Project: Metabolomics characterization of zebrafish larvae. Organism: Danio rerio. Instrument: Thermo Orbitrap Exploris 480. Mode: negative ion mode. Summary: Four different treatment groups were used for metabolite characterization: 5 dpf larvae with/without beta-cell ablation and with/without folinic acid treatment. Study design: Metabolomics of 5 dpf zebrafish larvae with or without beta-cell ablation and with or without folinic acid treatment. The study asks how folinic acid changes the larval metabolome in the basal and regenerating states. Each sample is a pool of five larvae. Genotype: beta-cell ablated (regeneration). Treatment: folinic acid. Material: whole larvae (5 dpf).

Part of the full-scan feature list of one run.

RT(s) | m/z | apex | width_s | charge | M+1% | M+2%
105 | 301.628 | 5.0e4 | 3 | - | - | -
106 | 426.055 | 4.3e5 | 4 | - | - | -
106 | 298.943 | 3.9e5 | 4 | - | - | -
106 | 102.010 | 1.7e5 | 63 | - | - | -
106 | 453.066 | 1.2e5 | 6 | - | - | -
107 | 463.050 | 3.1e5 | 5 | - | - | -
107 | 210.064 | 2.5e5 | 7 | - | - | -
107 | 832.608 | 1.4e5 | 49 | - | - | -
107 | 432.969 | 8.2e4 | 4 | - | - | -
108 | 98.949 | 1.3e5 | 6 | - | - | -
109 | 199.996 | 9.9e4 | 4 | - | - | -
109 | 214.852 | 9.5e4 | 6 | - | - | -
109 | 196.049 | 5.8e5 | 6 | - | - | -
109 | 203.057 | 5.0e5 | 5 | - | - | -
109 | 279.164 | 3.9e5 | 4 | - | - | -
109 | 255.088 | 1.7e5 | 6 | - | - | -
109 | 307.195 | 1.4e5 | 4 | - | - | -
109 | 337.076 | 1.2e5 | 5 | - | - | -
109 | 489.278 | 1.2e5 | 9 | - | - | -
110 | 337.205 | 5.7e5 | 4 | - | - | -
110 | 525.326 | 3.4e5 | 5 | 1 | 35 | -
110 | 381.232 | 3.2e5 | 4 | - | - | -
110 | 301.112 | 2.0e5 | 6 | - | - | -
110 | 321.211 | 2.0e5 | 5 | - | - | -
110 | 245.049 | 1.9e5 | 6 | - | - | -
110 | 411.094 | 1.8e5 | 4 | - | - | -
110 | 425.110 | 1.5e5 | 3 | - | - | -
110 | 393.104 | 1.5e5 | 4 | - | - | -
110 | 183.013 | 1.5e5 | 4 | - | - | -
110 | 102.020 | 1.4e5 | 46 | - | - | -
110 | 250.959 | 1.3e5 | 4 | - | - | -
110 | 243.567 | 1.3e5 | 8 | - | - | -
110 | 481.300 | 1.2e5 | 7 | - | - | -
110 | 79.957 | 6.5e4 | 7 | - | - | -
111 | 189.041 | 5.5e5 | 4 | - | - | -
111 | 316.040 | 3.5e5 | 6 | - | - | -
111 | 323.169 | 3.4e5 | 6 | 1 | 19 | -
111 | 637.360 | 3.1e5 | 4 | - | - | -
111 | 623.344 | 2.8e5 | 4 | - | - | -
111 | 379.156 | 2.6e5 | 4 | - | - | -
111 | 393.172 | 2.2e5 | 4 | - | - | -
111 | 279.127 | 2.1e5 | 7 | - | - | -
111 | 179.883 | 1.9e5 | 5 | - | - | -
111 | 497.167 | 1.9e5 | 6 | - | - | -
111 | 209.085 | 1.8e5 | 4 | - | - | -
111 | 379.060 | 1.6e5 | 4 | - | - | -
111 | 485.281 | 1.5e5 | 8 | - | - | -
111 | 172.007 | 1.4e5 | 4 | - | - | -
111 | 187.007 | 1.2e5 | 2 | - | - | -
111 | 473.282 | 1.2e5 | 5 | - | - | -
111 | 196.984 | 1.2e5 | 5 | - | - | -
111 | 307.065 | 1.1e5 | 4 | - | - | -
111 | 249.078 | 8.7e4 | 8 | - | - | -
111 | 283.111 | 6.0e5 | 6 | - | - | -
111 | 507.315 | 5.1e5 | 7 | 1 | 40 | -
111 | 309.153 | 4.2e5 | 5 | - | - | -
111 | 168.989 | 2.8e5 | 6 | - | - | -
111 | 441.252 | 2.2e5 | 5 | - | - | -
111 | 266.588 | 1.5e5 | 9 | - | - | -
111 | 295.137 | 1.4e5 | 5 | - | - | -
111 | 328.921 | 1.1e5 | 6 | - | - | -
111 | 283.101 | 1.0e5 | 7 | - | - | -
112 | 172.991 | 1.5e5 | 5 | - | - | -
112 | 80.002 | 9.1e4 | 12 | - | - | -
113 | 126.965 | 5.6e5 | 103 | - | - | -
113 | 120.032 | 3.5e5 | 15 | - | - | -
113 | 307.159 | 2.7e5 | 6 | - | - | -
113 | 269.122 | 8.9e4 | 7 | - | - | -
113 | 162.982 | 8.6e4 | 6 | - | - | -
113 | 469.284 | 6.7e4 | 5 | - | - | -
114 | 227.997 | 5.5e5 | 5 | - | - | -
114 | 292.029 | 4.3e5 | 5 | - | - | -
114 | 355.195 | 4.0e5 | 6 | - | - | -
114 | 241.072 | 3.2e5 | 6 | 2 | 43 | -
114 | 511.274 | 3.0e5 | 8 | 1 | 31 | -
114 | 281.143 | 2.4e5 | 7 | - | - | -
114 | 340.167 | 1.6e5 | 5 | - | - | -
114 | 307.040 | 1.5e5 | 5 | - | - | -
114 | 841.529 | 1.4e5 | 5 | - | - | -
114 | 266.024 | 1.3e5 | 7 | - | - | -
114 | 87.009 | 9.3e4 | 13 | - | - | -
114 | 183.005 | 9.2e4 | 4 | - | - | -
114 | 495.315 | 5.8e5 | 6 | 1 | 30 | -
114 | 311.132 | 3.9e5 | 7 | - | - | -
114 | 499.310 | 2.5e5 | 6 | 1 | 26 | -
114 | 512.330 | 1.8e5 | 5 | - | - | -
114 | 211.054 | 1.4e5 | 6 | - | - | -
114 | 404.284 | 1.1e5 | 5 | - | - | -
114 | 305.024 | 1.0e5 | 6 | - | - | -
114 | 462.268 | 8.8e4 | 6 | - | - | -
114 | 255.070 | 8.1e4 | 7 | - | - | -
114 | 269.085 | 5.5e4 | 4 | - | - | -
115 | 390.269 | 6.0e5 | 6 | 1 | 22 | -
115 | 178.880 | 4.0e5 | 8 | - | - | -
115 | 236.096 | 3.8e5 | 6 | - | - | -
115 | 410.239 | 3.3e5 | 5 | 1 | 20 | -
115 | 524.305 | 2.3e5 | 4 | - | - | -
115 | 436.252 | 2.1e5 | 4 | - | - | -
115 | 158.901 | 2.0e5 | 5 | - | - | -
115 | 378.174 | 1.7e5 | 4 | - | - | -
115 | 394.206 | 1.1e5 | 4 | - | - | -
115 | 432.221 | 1.0e5 | 6 | - | - | -
115 | 179.038 | 8.1e4 | 32 | - | - | -
115 | 203.002 | 7.4e4 | 6 | - | - | -
115 | 149.994 | 6.7e4 | 15 | - | - | -
116 | 382.206 | 5.4e5 | 5 | 1 | 24 | -
116 | 88.004 | 5.2e5 | 72 | - | - | -
116 | 374.237 | 3.0e5 | 4 | 1 | 28 | -
116 | 384.221 | 2.5e5 | 4 | 1 | 25 | -
116 | 380.190 | 2.4e5 | 7 | 1 | 26 | -
116 | 394.170 | 2.1e5 | 6 | - | - | -
116 | 416.284 | 1.9e5 | 6 | 1 | 31 | -
116 | 180.879 | 1.7e5 | 7 | - | - | -
116 | 428.963 | 1.4e5 | 4 | - | - | -
116 | 406.206 | 1.2e5 | 6 | - | - | -
116 | 321.220 | 1.1e5 | 8 | - | - | -
116 | 249.153 | 1.0e5 | 7 | - | - | -
116 | 396.185 | 8.0e4 | 6 | - | - | -
116 | 241.054 | 7.8e4 | 3 | - | - | -
116 | 218.062 | 7.7e4 | 7 | - | - | -
116 | 148.907 | 6.8e4 | 15 | - | - | -
116 | 194.989 | 5.4e4 | 12 | - | - | -
116 | 79.030 | 5.1e5 | 21 | - | - | -
116 | 253.112 | 4.5e5 | 6 | - | - | -
116 | 213.964 | 3.7e5 | 6 | - | - | -
116 | 352.158 | 3.1e5 | 7 | 1 | 20 | -
116 | 252.573 | 1.8e5 | 5 | - | - | -
116 | 392.153 | 1.7e5 | 5 | - | - | -
116 | 366.138 | 1.5e5 | 6 | - | - | -
116 | 351.221 | 1.2e5 | 4 | - | - | -
116 | 146.908 | 1.2e5 | 15 | - | - | -
116 | 372.221 | 8.1e4 | 8 | - | - | -
116 | 338.143 | 6.3e4 | 6 | - | - | -
116 | 182.033 | 6.1e4 | 8 | - | - | -
117 | 323.150 | 4.9e5 | 6 | 1 | 18 | -
117 | 269.131 | 4.4e5 | 6 | 1 | 16 | -
117 | 418.263 | 1.4e5 | 7 | - | - | -
117 | 146.035 | 8.2e4 | 17 | - | - | -
117 | 384.185 | 6.7e4 | 5 | - | - | -
117 | 368.154 | 6.5e4 | 3 | - | - | -
117 | 414.195 | 5.8e4 | 6 | - | - | -
117 | 185.082 | 5.0e4 | 15 | - | - | -
118 | 302.034 | 3.4e5 | 7 | 1 | 16 | -
118 | 434.294 | 2.2e5 | 6 | 1 | 37 | -
118 | 369.174 | 1.6e5 | 7 | - | - | -
118 | 341.270 | 9.2e4 | 6 | - | - | -
118 | 237.113 | 7.9e4 | 6 | - | - | -
119 | 390.232 | 2.6e5 | 10 | 1 | 24 | -
119 | 350.175 | 2.6e5 | 6 | 2 | 44 | -
119 | 404.248 | 2.5e5 | 8 | - | - | -
119 | 450.232 | 2.5e5 | 7 | 1 | 28 | -
119 | 428.248 | 2.2e5 | 7 | 1 | 31 | -
119 | 452.248 | 1.8e5 | 6 | 1 | 30 | -
119 | 490.296 | 1.6e5 | 5 | - | - | -
119 | 313.239 | 1.6e5 | 8 | - | - | -
119 | 420.279 | 1.3e5 | 8 | - | - | -
119 | 432.279 | 1.0e5 | 8 | - | - | -
119 | 406.100 | 8.9e4 | 5 | - | - | -
119 | 420.115 | 6.8e4 | 5 | - | - | -
119 | 381.135 | 6.2e4 | 6 | - | - | -
119 | 367.120 | 5.3e4 | 3 | - | - | -
119 | 340.122 | 3.2e5 | 5 | - | - | -
119 | 795.544 | 1.5e5 | 10 | 1 | 59 | -
119 | 458.222 | 1.2e5 | 6 | - | - | -
119 | 239.096 | 9.7e4 | 4 | - | - | -
119 | 402.232 | 9.2e4 | 7 | - | - | -
120 | 424.216 | 4.7e5 | 6 | 1 | 29 | -
120 | 454.227 | 4.2e5 | 6 | 1 | 24 | -
120 | 326.143 | 3.9e5 | 6 | 1 | 28 | -
120 | 279.160 | 3.3e5 | 7 | 1 | 24 | -
120 | 257.176 | 3.0e5 | 5 | - | - | -
120 | 406.263 | 2.7e5 | 6 | - | - | -
120 | 349.061 | 2.6e5 | 6 | - | - | -
120 | 318.737 | 2.3e5 | 11 | - | - | -
120 | 513.289 | 2.2e5 | 11 | 1 | 42 | -
120 | 398.201 | 2.0e5 | 8 | 1 | 25 | -
120 | 247.810 | 1.5e5 | 7 | - | - | -
120 | 378.102 | 1.5e5 | 4 | - | - | -
120 | 255.124 | 1.2e5 | 10 | - | - | -
120 | 360.128 | 1.1e5 | 4 | - | - | -
120 | 277.145 | 9.3e4 | 12 | - | - | -
120 | 444.313 | 9.3e4 | 6 | - | - | -
120 | 342.138 | 9.1e4 | 4 | - | - | -
120 | 216.854 | 8.3e4 | 16 | - | - | -
120 | 245.804 | 7.8e4 | 6 | - | - | -
120 | 339.145 | 7.0e4 | 6 | - | - | -
120 | 290.958 | 6.7e4 | 3 | - | - | -
120 | 188.951 | 6.5e4 | 6 | - | - | -
120 | 327.218 | 6.3e4 | 3 | - | - | -
120 | 249.808 | 5.9e4 | 4 | - | - | -
120 | 452.211 | 5.6e4 | 4 | - | - | -
121 | 316.123 | 4.9e5 | 8 | 1 | 21 | -
121 | 316.739 | 4.5e5 | 11 | - | - | -
121 | 249.032 | 4.1e5 | 4 | - | - | -
121 | 213.012 | 2.4e5 | 7 | - | - | -
121 | 769.529 | 2.4e5 | 7 | 1 | 47 | -
121 | 227.830 | 2.4e5 | 8 | - | - | -
121 | 316.159 | 1.8e5 | 10 | - | - | -
121 | 211.134 | 1.6e5 | 8 | - | - | -
121 | 426.232 | 1.3e5 | 8 | 1 | 31 | -
121 | 337.740 | 1.3e5 | 3 | - | - | -
121 | 188.986 | 1.2e5 | 9 | - | - | -
121 | 224.836 | 1.1e5 | 7 | - | - | -
121 | 590.388 | 8.2e4 | 8 | - | - | -
121 | 80.002 | 7.9e4 | 17 | - | - | -
121 | 114.934 | 5.7e4 | 15 | - | - | -
121 | 371.189 | 5.4e4 | 6 | - | - | -
121 | 314.107 | 3.4e5 | 8 | 1 | 24 | -
121 | 376.065 | 2.9e5 | 8 | - | - | -
121 | 213.023 | 2.0e5 | 5 | - | - | -
121 | 272.231 | 6.2e4 | 8 | - | - | -
121 | 268.040 | 6.0e4 | 4 | - | - | -
121 | 446.329 | 5.2e4 | 4 | - | - | -
122 | 375.563 | 1.3e5 | 6 | - | - | -
123 | 357.174 | 6.0e5 | 7 | 1 | 18 | -
123 | 376.566 | 5.6e5 | 6 | - | - | -
123 | 300.127 | 5.1e5 | 7 | - | - | -
123 | 207.012 | 5.0e5 | 6 | 1 | 14 | -
123 | 255.087 | 4.0e5 | 8 | 1 | 15 | -
123 | 325.166 | 2.9e5 | 7 | 1 | 26 | -
123 | 213.514 | 1.1e5 | 3 | - | - | -
123 | 266.009 | 7.4e4 | 11 | - | - | -
123 | 297.137 | 6.4e4 | 8 | - | - | -
123 | 288.128 | 3.5e5 | 6 | - | - | -
123 | 392.248 | 3.1e5 | 8 | 1 | 20 | -
123 | 230.013 | 2.8e5 | 5 | - | - | -
123 | 374.201 | 2.5e5 | 7 | 1 | 24 | -
123 | 468.242 | 1.9e5 | 7 | - | - | -
123 | 426.196 | 1.8e5 | 5 | 1 | 30 | -
123 | 416.175 | 1.4e5 | 6 | - | - | -
123 | 295.122 | 1.3e5 | 6 | - | - | -
123 | 253.181 | 7.3e4 | 6 | - | - | -
123 | 412.180 | 7.3e4 | 6 | - | - | -
123 | 295.807 | 7.1e4 | 3 | - | - | -
123 | 744.555 | 6.7e4 | 7 | - | - | -
124 | 349.939 | 2.6e5 | 5 | - | - | -
124 | 126.031 | 2.4e5 | 5 | - | - | -
124 | 362.201 | 2.3e5 | 12 | - | - | -
124 | 312.091 | 2.0e5 | 5 | - | - | -
124 | 314.939 | 1.8e5 | 6 | - | - | -
124 | 498.006 | 1.2e5 | 4 | - | - | -
124 | 230.577 | 9.9e4 | 3 | - | - | -
124 | 501.289 | 9.5e4 | 4 | - | - | -
124 | 500.105 | 8.9e4 | 4 | - | - | -
124 | 283.155 | 8.8e4 | 11 | - | - | -
124 | 229.144 | 8.3e4 | 4 | - | - | -
124 | 318.002 | 8.0e4 | 3 | - | - | -
124 | 185.118 | 7.1e4 | 8 | - | - | -
124 | 181.992 | 6.0e4 | 5 | - | - | -
124 | 126.029 | 5.2e4 | 6 | - | - | -
125 | 378.232 | 5.7e5 | 6 | 1 | 20 | -
125 | 346.169 | 5.5e5 | 10 | 1 | 15 | -
125 | 343.158 | 5.5e5 | 6 | - | - | -
125 | 302.107 | 4.5e5 | 5 | 1 | 20 | -
125 | 273.186 | 4.0e5 | 5 | 1 | 17 | -
125 | 372.185 | 3.8e5 | 7 | 1 | 21 | -
125 | 272.096 | 3.6e5 | 6 | 1 | 15 | -
125 | 376.216 | 3.6e5 | 10 | 1 | 23 | -
125 | 442.227 | 2.8e5 | 7 | 1 | 34 | -
125 | 361.588 | 2.0e5 | 5 | - | - | -
125 | 271.101 | 1.5e5 | 6 | - | - | -
125 | 298.112 | 1.3e5 | 5 | - | - | -
125 | 255.033 | 1.2e5 | 3 | - | - | -
125 | 466.227 | 9.6e4 | 12 | - | - | -
125 | 240.871 | 6.6e4 | 15 | - | - | -
125 | 374.897 | 6.0e4 | 4 | - | - | -
125 | 216.011 | 6.0e4 | 6 | - | - | -
125 | 529.284 | 5.8e5 | 7 | 1 | 30 | -
125 | 370.169 | 3.3e5 | 6 | 1 | 21 | -
125 | 362.090 | 3.1e5 | 6 | - | - | -
125 | 284.096 | 1.2e5 | 6 | - | - | -
125 | 420.242 | 9.2e4 | 7 | - | - | -
125 | 162.023 | 8.6e4 | 7 | - | - | -
125 | 79.956 | 8.4e4 | 16 | - | - | -
125 | 324.128 | 7.9e4 | 3 | - | - | -
125 | 378.069 | 7.9e4 | 7 | - | - | -
125 | 374.037 | 7.4e4 | 3 | - | - | -
125 | 311.151 | 6.8e4 | 7 | - | - | -
125 | 75.009 | 6.8e4 | 10 | - | - | -
125 | 159.894 | 6.4e4 | 15 | - | - | -
125 | 368.154 | 5.7e4 | 4 | - | - | -
125 | 241.108 | 5.7e4 | 6 | - | - | -
125 | 361.086 | 5.5e4 | 6 | - | - | -
125 | 289.131 | 5.3e4 | 6 | - | - | -
126 | 364.216 | 5.6e5 | 6 | 1 | 20 | -
126 | 343.086 | 4.1e5 | 4 | 1 | 16 | -
126 | 474.216 | 3.6e5 | 6 | 1 | 21 | -
126 | 195.139 | 3.0e5 | 6 | 1 | 15 | -
126 | 326.122 | 1.8e5 | 4 | - | - | -
126 | 296.119 | 1.0e5 | 6 | - | - | -
126 | 464.105 | 9.8e4 | 8 | - | - | -
126 | 797.560 | 8.6e4 | 8 | - | - | -
126 | 470.222 | 8.1e4 | 6 | - | - | -
126 | 137.986 | 7.1e4 | 19 | - | - | -
126 | 430.190 | 6.8e4 | 10 | - | - | -
126 | 115.076 | 6.7e4 | 8 | - | - | -
127 | 137.024 | 4.7e5 | 6 | - | - | -
127 | 233.155 | 3.9e5 | 6 | - | - | -
127 | 527.268 | 1.7e5 | 8 | 1 | 27 | -
127 | 360.185 | 1.6e5 | 7 | - | - | -
127 | 236.060 | 1.1e5 | 5 | - | - | -
127 | 423.221 | 1.1e5 | 5 | - | - | -
127 | 446.258 | 1.0e5 | 6 | - | - | -
127 | 241.087 | 1.0e5 | 7 | - | - | -
127 | 229.181 | 8.7e4 | 12 | - | - | -
127 | 257.212 | 7.7e4 | 8 | - | - | -
127 | 373.145 | 6.0e4 | 6 | - | - | -
127 | 161.022 | 5.9e4 | 17 | - | - | -
127 | 224.541 | 3.5e5 | 4 | 2 | 20 | -
127 | 449.150 | 2.8e5 | 6 | 1 | 32 | -
127 | 341.160 | 2.5e5 | 7 | - | - | -
127 | 236.078 | 2.2e5 | 4 | - | - | -
127 | 256.029 | 2.1e5 | 6 | - | - | -
127 | 362.106 | 1.4e5 | 5 | - | - | -
127 | 332.154 | 1.3e5 | 12 | - | - | -
127 | 260.096 | 1.1e5 | 8 | - | - | -
127 | 160.935 | 1.0e5 | 14 | - | - | -
127 | 247.170 | 9.3e4 | 14 | - | - | -
127 | 270.081 | 8.9e4 | 8 | - | - | -
127 | 224.803 | 7.4e4 | 8 | - | - | -
127 | 283.243 | 6.7e4 | 5 | - | - | -
127 | 188.111 | 6.3e4 | 4 | - | - | -
127 | 326.270 | 6.0e4 | 6 | - | - | -
127 | 153.869 | 5.5e4 | 6 | - | - | -
127 | 833.610 | 5.1e4 | 4 | - | - | -
128 | 296.096 | 2.4e5 | 5 | - | - | -
128 | 159.066 | 1.9e5 | 6 | - | - | -
128 | 271.155 | 1.3e5 | 8 | - | - | -
128 | 275.202 | 1.3e5 | 3 | - | - | -
128 | 134.047 | 1.1e5 | 85 | - | - | -
128 | 363.209 | 9.6e4 | 6 | - | - | -
128 | 350.037 | 8.6e4 | 5 | - | - | -
128 | 162.982 | 5.8e4 | 8 | - | - | -
128 | 248.060 | 5.5e4 | 19 | - | - | -
129 | 275.165 | 6.0e5 | 5 | 1 | 20 | -
129 | 346.133 | 1.6e5 | 12 | - | - | -
129 | 311.259 | 1.6e5 | 7 | - | - | -
129 | 263.165 | 1.2e5 | 14 | - | - | -
130 | 350.201 | 5.6e5 | 9 | 1 | 24 | -
130 | 303.233 | 4.6e5 | 8 | 1 | 31 | -
130 | 265.181 | 2.7e5 | 7 | - | - | -
130 | 207.103 | 2.6e5 | 5 | - | - | -
130 | 296.223 | 2.1e5 | 7 | - | - | -
130 | 223.134 | 1.5e5 | 12 | - | - | -
130 | 525.253 | 1.5e5 | 6 | - | - | -
130 | 545.315 | 1.4e5 | 5 | - | - | -
130 | 321.157 | 1.3e5 | 8 | - | - | -
130 | 666.086 | 1.3e5 | 143 | - | - | -
130 | 339.290 | 1.0e5 | 8 | - | - | -
130 | 315.233 | 1.0e5 | 8 | - | - | -
130 | 251.165 | 9.6e4 | 14 | - | - | -
130 | 243.197 | 8.8e4 | 11 | - | - | -
130 | 258.153 | 7.8e4 | 6 | - | - | -
130 | 228.993 | 7.5e4 | 5 | - | - | -
130 | 290.107 | 6.5e4 | 6 | - | - | -
130 | 239.202 | 4.8e5 | 6 | 1 | 17 | -
130 | 591.390 | 4.7e5 | 7 | 1 | 37 | -
130 | 213.186 | 4.6e5 | 5 | - | - | -
130 | 270.207 | 4.2e5 | 7 | - | - | -
130 | 271.933 | 3.7e5 | 4 | - | - | -
130 | 277.217 | 3.6e5 | 7 | 1 | 23 | -
130 | 459.296 | 2.7e5 | 7 | - | - | -
130 | 283.228 | 2.6e5 | 8 | - | - | -
130 | 357.149 | 2.6e5 | 6 | - | - | -
130 | 293.211 | 2.4e5 | 6 | - | - | -
130 | 294.081 | 2.4e5 | 4 | - | - | -
130 | 368.130 | 1.9e5 | 6 | - | - | -
130 | 295.134 | 1.8e5 | 5 | - | - | -
130 | 79.958 | 1.7e5 | 4 | - | - | -
130 | 345.022 | 1.7e5 | 3 | - | - | -
130 | 251.202 | 1.7e5 | 6 | - | - | -
130 | 778.420 | 1.5e5 | 2 | - | - | -
130 | 223.570 | 1.4e5 | 6 | - | - | -
130 | 359.181 | 1.3e5 | 2 | - | - | -
130 | 251.093 | 1.2e5 | 9 | - | - | -
130 | 281.212 | 1.1e5 | 8 | - | - | -
130 | 473.312 | 1.1e5 | 6 | - | - | -
130 | 349.109 | 1.1e5 | 4 | - | - | -
130 | 438.196 | 1.1e5 | 10 | - | - | -
130 | 349.204 | 9.1e4 | 6 | - | - | -
130 | 358.170 | 8.9e4 | 7 | - | - | -
130 | 163.113 | 8.3e4 | 8 | - | - | -
130 | 367.004 | 8.1e4 | 4 | - | - | -
130 | 137.892 | 7.0e4 | 14 | - | - | -
130 | 362.165 | 7.0e4 | 7 | - | - | -
130 | 226.801 | 6.7e4 | 8 | - | - | -
130 | 407.169 | 6.5e4 | 3 | - | - | -
130 | 744.555 | 5.1e4 | 5 | - | - | -
131 | 79.030 | 5.0e5 | 29 | - | - | -
131 | 193.160 | 2.1e5 | 5 | - | - | -
131 | 348.149 | 1.4e5 | 6 | - | - | -
131 | 173.007 | 1.3e5 | 4 | - | - | -
131 | 271.191 | 1.2e5 | 6 | - | - | -
131 | 300.012 | 1.2e5 | 5 | - | - | -
131 | 442.190 | 1.2e5 | 4 | - | - | -
131 | 322.239 | 1.1e5 | 7 | - | - | -
131 | 132.900 | 1.0e5 | 11 | - | - | -
131 | 284.223 | 1.0e5 | 6 | - | - | -
131 | 180.034 | 7.1e4 | 6 | - | - | -
131 | 82.954 | 6.4e4 | 6 | - | - | -
